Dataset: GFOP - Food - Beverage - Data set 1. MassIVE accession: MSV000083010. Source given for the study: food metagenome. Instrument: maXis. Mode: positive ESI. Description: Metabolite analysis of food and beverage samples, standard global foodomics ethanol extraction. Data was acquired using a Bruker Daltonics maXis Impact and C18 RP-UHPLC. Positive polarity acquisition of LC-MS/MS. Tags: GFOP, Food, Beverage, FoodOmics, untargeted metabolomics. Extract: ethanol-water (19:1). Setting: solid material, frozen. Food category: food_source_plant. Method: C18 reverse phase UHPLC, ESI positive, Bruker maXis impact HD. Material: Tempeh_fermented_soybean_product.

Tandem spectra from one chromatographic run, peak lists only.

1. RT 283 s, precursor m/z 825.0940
{"ms2": [[534.7615, 999], [351.2040, 959], [485.2303, 828], [591.8110, 728], [640.8359, 727], [591.3051, 675], [283.1284, 675], [159.0914, 638], [641.3411, 599], [323.2080, 488], [535.2650, 470], [485.7321, 429], [261.1212, 415], [233.1275, 381], [697.3805, 357], [697.8813, 321], [611.3143, 296], [729.3203, 278], [252.1330, 278], [130.0660, 272], [352.2061, 233], [182.0800, 217]]}

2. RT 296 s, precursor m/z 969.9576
{"ms2": [[243.1322, 999], [969.9581, 836], [215.1380, 591], [470.2588, 573], [228.1333, 500], [583.3448, 338], [356.2159, 319], [439.3569, 279], [338.2053, 191], [341.2166, 188], [86.0981, 187], [452.2507, 168], [654.3857, 165], [471.2630, 154], [960.9500, 154], [200.1399, 151], [541.2969, 149], [961.4477, 148], [565.3298, 135], [453.2360, 130], [566.3228, 120], [555.3462, 117]]}

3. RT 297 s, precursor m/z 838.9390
{"ms2": [[385.2072, 999], [484.2756, 836], [272.1241, 649], [351.2014, 471], [597.3577, 301], [283.1296, 260], [498.2895, 235], [485.2819, 217], [213.1582, 192], [611.3160, 190], [729.3143, 190], [357.2130, 180], [159.0914, 176], [261.1233, 168], [323.2065, 156], [386.2124, 153], [456.2798, 147], [252.1348, 130], [447.2016, 130], [185.1630, 112], [352.2042, 110], [244.1267, 106]]}

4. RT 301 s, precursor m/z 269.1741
{"ms2": [[153.0173, 999], [215.0712, 888], [243.0667, 680], [253.0504, 430], [187.0745, 319], [149.0231, 306], [145.0288, 281], [81.0689, 271], [222.0992, 263], [131.0499, 228], [91.0569, 200]]}

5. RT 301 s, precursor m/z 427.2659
{"ms2": [[427.2670, 999], [425.2490, 326], [202.1079, 45]]}

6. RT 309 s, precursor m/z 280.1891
{"ms2": [[193.1583, 999], [205.0762, 589], [233.0696, 438], [136.0887, 177], [136.1124, 164], [194.1621, 118], [234.0719, 106], [135.0786, 103], [251.0817, 79], [219.1384, 74], [137.0947, 66], [206.0693, 60], [193.1258, 47]]}

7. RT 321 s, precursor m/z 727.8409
{"ms2": [[169.0490, 999], [109.0287, 540], [331.1009, 397], [439.3553, 260], [141.0177, 231], [127.0395, 216], [457.3668, 190], [421.3468, 182], [163.0594, 146], [145.0499, 123], [139.0385, 88], [271.0805, 82], [211.0577, 77], [170.0528, 75], [440.3599, 72], [159.0280, 63], [332.1028, 61], [91.0405, 55], [458.3685, 47], [85.0295, 46], [422.3488, 45], [201.1639, 40]]}

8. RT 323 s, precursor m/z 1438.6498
{"ms2": [[331.1016, 999], [169.0494, 908], [439.3562, 290], [457.3666, 228], [271.0803, 224], [109.0291, 220], [421.3457, 156], [332.1046, 141], [211.0596, 90], [440.3596, 85], [163.0600, 80], [458.3703, 74], [170.0526, 72], [615.3878, 58], [127.0392, 58], [422.3494, 48], [141.0184, 45], [145.0496, 34], [139.0389, 33], [597.3776, 31], [633.3974, 30], [272.0838, 29]]}

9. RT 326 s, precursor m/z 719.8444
{"ms2": [[169.0493, 999], [109.0289, 636], [331.1020, 342], [439.3539, 272], [457.3680, 214], [141.0177, 183], [127.0378, 166], [421.3467, 165], [85.0296, 133], [129.0550, 120], [139.0389, 110], [271.0788, 101], [170.0528, 99], [211.0596, 97], [332.1086, 86], [458.3684, 84], [110.0309, 73], [440.3569, 72], [159.0278, 63], [422.3457, 61], [163.0601, 50], [145.0509, 46]]}

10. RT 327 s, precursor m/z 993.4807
{"ms2": [[213.0154, 999], [441.3715, 676], [423.3612, 672], [98.9850, 194], [424.3656, 191], [442.3750, 170], [389.0468, 167], [599.3909, 144], [405.3504, 104], [141.0178, 101], [323.0528, 92], [217.1944, 86], [203.1778, 82], [111.0443, 77], [221.1891, 69], [617.4025, 59], [214.0193, 58], [205.1593, 57], [600.3942, 56], [159.0287, 51], [847.4229, 49], [247.2030, 49]]}

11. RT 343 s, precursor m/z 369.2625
{"ms2": [[181.0861, 999], [182.0891, 664], [121.0644, 498], [122.0677, 184], [151.0775, 114], [138.0649, 98], [325.1018, 81], [183.0900, 73], [137.0555, 52], [91.0530, 50], [152.0778, 48], [136.0537, 48], [188.0455, 39], [135.0944, 39], [166.0619, 38]]}

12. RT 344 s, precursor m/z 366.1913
{"ms2": [[181.0851, 999], [121.0654, 272], [151.0770, 118], [182.0878, 112], [138.0663, 67], [166.0645, 51], [93.0735, 32]]}

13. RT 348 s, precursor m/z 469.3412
{"ms2": [[175.1228, 999], [176.1253, 126], [135.1166, 102], [277.2184, 56], [121.1005, 55], [133.1015, 39], [95.0856, 37], [161.1346, 33], [259.2050, 33], [145.1021, 32], [149.1317, 32], [147.1151, 30]]}

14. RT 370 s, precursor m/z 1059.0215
{"ms2": [[423.3621, 999], [145.0496, 394], [424.3647, 358], [477.1220, 297], [405.3499, 291], [127.0383, 222], [567.4025, 151], [85.0299, 126], [441.3702, 125], [129.0544, 124], [203.1797, 110], [841.4380, 106], [768.4164, 98], [147.0630, 94], [568.4059, 93], [933.4531, 93], [768.9279, 87], [217.1943, 84], [581.3819, 83], [951.4598, 78], [478.1263, 77], [189.1642, 71]]}

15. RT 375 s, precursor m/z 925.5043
{"ms2": [[423.3616, 999], [424.3649, 334], [145.0494, 321], [405.3510, 231], [141.0182, 158], [127.0393, 116], [217.1944, 100], [567.4048, 81], [163.0603, 80], [406.3542, 75], [203.1796, 75], [599.3929, 67], [159.0288, 63], [365.3206, 60], [201.1635, 53], [189.1638, 51], [177.1632, 47], [425.3687, 46], [581.3831, 44], [441.3726, 40], [205.1585, 39], [191.1790, 33]]}

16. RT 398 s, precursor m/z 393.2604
{"ms2": [[393.2604, 999], [391.2436, 141]]}

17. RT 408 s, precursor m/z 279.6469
{"ms2": [[184.0731, 999], [104.1077, 491], [180.9566, 300], [198.9679, 234], [112.9923, 229], [125.0005, 227], [154.9427, 204], [136.9317, 188], [131.0024, 182], [216.9763, 168], [86.0985, 163], [162.9460, 161], [149.0122, 129], [172.9519, 111], [228.9767, 107], [192.9560, 100], [210.9704, 96], [118.9215, 81], [190.9626, 79], [139.0291, 77], [240.0992, 60], [166.0618, 59]]}

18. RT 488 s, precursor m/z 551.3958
{"ms2": [[374.2570, 999], [337.2040, 542], [374.7585, 515], [197.1200, 284], [206.1226, 210], [243.1424, 148], [149.0116, 143], [131.0016, 142], [319.1938, 140], [375.2614, 138], [338.2080, 128], [263.2351, 75], [393.2313, 74], [355.2160, 71], [337.2730, 64], [167.0231, 45], [123.1177, 36], [376.2534, 27], [95.0868, 26], [112.0284, 25], [320.1967, 25], [109.1020, 24]]}

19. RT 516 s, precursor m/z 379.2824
{"ms2": [[379.2814, 999], [339.2205, 248], [340.2242, 89], [131.0025, 79], [357.2299, 60], [358.2290, 57], [321.2110, 53], [149.0130, 42], [112.0281, 37], [167.0219, 33], [223.0495, 21]]}

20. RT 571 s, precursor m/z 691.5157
{"ms2": [[691.5144, 999], [689.5001, 165], [409.2567, 75], [184.0754, 64], [353.2315, 58], [117.0943, 27], [688.5565, 27], [688.4755, 20], [447.2896, 16]]}

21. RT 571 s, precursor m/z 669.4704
{"ms2": [[669.4717, 999], [667.4583, 157], [666.5001, 83], [622.0236, 73], [335.2206, 63], [397.3329, 57], [333.2059, 41], [666.4290, 37]]}

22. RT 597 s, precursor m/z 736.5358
{"ms2": [[736.5361, 999], [184.0736, 394], [592.5412, 279], [185.0763, 106], [593.5433, 99], [164.0089, 73], [734.4777, 61], [593.4555, 58], [591.5454, 56], [691.4388, 44], [571.4706, 40], [595.4861, 33], [594.4637, 31], [601.5134, 26], [186.0801, 26], [692.4417, 25], [265.2559, 25], [675.5525, 24], [733.5534, 22], [120.9664, 22], [266.2586, 21], [137.1320, 20]]}

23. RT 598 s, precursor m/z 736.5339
{"ms2": [[736.5367, 999], [184.0745, 105], [592.5404, 70], [185.0773, 22], [734.4753, 19], [593.4686, 18], [591.5313, 15], [571.4725, 14], [593.5461, 13], [691.4330, 13], [594.4601, 12], [164.0108, 11], [120.9681, 11], [595.4787, 7], [572.4833, 5]]}

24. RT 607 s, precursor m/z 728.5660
{"ms2": [[184.0741, 999], [276.2692, 622], [591.5363, 583], [339.2903, 478], [530.4953, 238], [277.2728, 164], [548.5067, 149], [592.5402, 120], [340.2970, 117], [531.5025, 108], [368.3210, 104], [272.2612, 94], [710.5602, 89], [294.2821, 82], [185.0801, 68], [390.2759, 68], [259.2441, 66], [549.5176, 63], [337.2768, 52], [310.2768, 49], [532.5136, 46], [95.0869, 44]]}

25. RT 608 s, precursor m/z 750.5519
{"ms2": [[750.5514, 999], [184.0743, 129], [185.0771, 20], [747.5797, 16], [606.5402, 7], [748.5909, 6]]}

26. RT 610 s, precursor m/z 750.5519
{"ms2": [[750.5519, 999], [184.0736, 98], [185.0779, 17], [747.5726, 8]]}

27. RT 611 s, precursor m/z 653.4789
{"ms2": [[653.4770, 999], [651.4620, 120], [317.2129, 77], [373.2405, 28]]}

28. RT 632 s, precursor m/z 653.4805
{"ms2": [[653.4787, 999], [317.2091, 98], [373.2374, 30], [337.2716, 21], [613.4887, 20], [318.2163, 14], [319.2221, 10], [333.2443, 9], [121.1027, 9], [338.2793, 9], [339.2793, 7], [374.2394, 7], [149.1347, 7], [335.2588, 7], [95.0854, 7], [375.2594, 7], [145.1044, 6], [340.2971, 6], [175.1471, 6], [614.4714, 6]]}

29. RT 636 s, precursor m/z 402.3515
{"ms2": [[137.0602, 999], [177.0914, 739], [402.3514, 507], [138.0683, 420], [136.0529, 333], [150.0686, 127], [178.0957, 92], [163.0755, 91], [149.0978, 70], [191.1062, 49], [121.0664, 48], [139.0700, 44], [108.0597, 43], [107.0504, 43], [151.0736, 39], [149.0601, 34], [164.0816, 32], [83.0879, 22], [124.0530, 22], [109.0639, 20], [123.0460, 19], [206.1333, 15]]}

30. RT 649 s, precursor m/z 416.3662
{"ms2": [[151.0763, 999], [416.3675, 275], [191.1079, 173], [150.0693, 167], [152.0819, 140], [177.0914, 59], [123.0825, 41], [122.0736, 34], [205.1227, 27], [164.0853, 22], [192.1142, 15], [149.0945, 14], [163.1105, 12], [163.0751, 11], [165.0919, 11]]}
